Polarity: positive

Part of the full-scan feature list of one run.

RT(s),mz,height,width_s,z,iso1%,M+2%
969,143.118,9.4e3,22,-,-,-
969,189.019,7.8e3,37,-,-,-
970,540.604,6.4e3,17,-,-,-
972,811.918,3.2e4,104,-,-,-
972,1125.683,9.9e3,15,-,-,-
975,641.270,1.1e4,66,-,-,-
977,1121.730,1.1e4,45,-,-,-
977,611.263,8.0e3,12,-,-,-
977,267.236,6.9e3,27,-,-,-
979,224.185,1.8e4,47,-,-,-
979,249.206,1.7e4,8,-,-,-
979,282.279,5.4e3,17,-,-,-
981,143.118,1.2e4,27,-,-,-
981,379.043,6.2e3,25,-,-,-
983,195.087,1.4e4,32,-,-,-
983,818.913,1.3e4,41,-,-,-
983,1101.736,7.0e3,20,-,-,-
983,811.438,6.9e3,10,-,-,-
987,1118.787,6.2e3,18,-,-,-
987,1102.623,5.8e3,18,-,-,-
990,811.401,2.6e4,35,-,-,-
990,381.034,1.9e4,10,-,-,-
990,249.206,1.7e4,12,-,-,-
994,987.462,1.8e4,11,2,119,-
994,470.356,1.6e4,18,-,-,-
994,355.109,1.1e4,16,-,-,-
995,963.375,2.1e4,9,-,-,-
995,198.185,1.3e4,28,-,-,-
995,189.018,7.9e3,43,-,-,-
997,726.223,3.6e4,9,-,-,-
997,372.128,2.7e4,7,-,-,-
997,188.019,1.7e4,71,-,-,-
1004,382.029,1.6e4,53,-,-,-
1006,249.206,1.9e4,30,-,-,-
1008,381.035,2.3e4,45,-,-,-
1008,1119.765,6.2e3,34,-,-,-
1009,1146.752,2.2e4,16,1,74,-
1009,541.280,1.6e4,31,-,-,-
1009,223.621,9.5e3,44,-,-,-
1011,294.264,1.3e4,24,-,-,-
1011,195.087,1.3e4,27,-,-,-
1011,812.418,1.1e4,94,-,-,-
1011,405.448,9.8e3,30,-,-,-
1011,308.000,7.5e3,16,-,-,-
1011,405.201,6.8e3,18,-,-,-
1013,469.353,3.4e4,17,-,-,-
1015,1102.621,6.6e3,14,-,-,-
1018,324.207,1.1e4,10,-,-,-
1020,610.273,1.8e4,144,-,-,-
1020,189.018,1.2e4,69,-,-,-
1022,1139.649,1.3e4,24,-,-,-
1022,198.185,1.1e4,8,-,-,-
1023,376.223,1.4e4,8,-,-,-
1023,267.236,9.6e3,29,-,-,-
1023,236.185,7.2e3,13,-,-,-
1023,143.118,6.9e3,21,-,-,-
1025,246.119,3.4e4,8,-,-,-
1025,1123.598,8.0e3,23,-,-,-
1025,811.876,6.8e3,40,-,-,-
1027,294.263,1.5e4,21,-,-,-
1027,609.234,9.2e3,43,-,-,-
1027,304.645,8.2e3,56,-,-,-
1028,449.066,3.6e4,12,-,-,-
1033,555.052,3.0e4,14,-,-,-
1033,466.107,2.2e4,12,-,-,-
1033,184.553,1.5e4,6,-,-,-
1033,1035.947,1.4e4,11,-,-,-
1033,914.103,9.7e3,7,-,-,-
1035,817.156,3.8e4,9,-,-,-
1035,817.130,3.0e4,9,-,-,-
1035,233.048,1.7e4,11,-,-,-
1035,931.127,1.7e4,7,-,-,-
1035,948.209,1.6e4,12,-,-,-
1035,198.185,1.2e4,10,-,-,-
1035,834.181,1.1e4,9,-,-,-
1035,223.623,1.0e4,47,-,-,-
1035,233.050,1.0e4,11,-,-,-
1035,188.021,6.9e3,54,-,-,-
1037,195.087,1.7e4,36,-,-,-
1037,233.044,1.2e4,14,-,-,-
1037,143.118,1.1e4,14,-,-,-
1037,391.284,8.7e3,23,-,-,-
1039,1034.444,3.4e4,17,2,90,-
1039,1074.367,1.8e4,14,-,-,-
1039,308.000,1.2e4,29,-,-,-
1039,324.207,1.1e4,82,-,-,-
1040,378.039,3.6e4,16,-,-,-
1040,117.590,8.2e3,47,-,-,-
1040,239.211,7.3e3,23,-,-,-
1042,1121.731,1.2e4,16,-,-,-
1042,541.279,1.0e4,16,-,-,-
1045,1119.649,1.4e4,38,-,-,-
1045,198.185,1.3e4,16,-,-,-
1045,610.305,8.8e3,254,-,-,-
1045,405.208,6.9e3,21,-,-,-
1047,224.185,1.8e4,33,-,-,-
1047,470.356,1.6e4,30,-,-,-
1049,1146.751,2.4e4,14,-,-,-
1051,549.181,1.1e4,12,-,-,-
1053,249.206,1.4e4,25,-,-,-
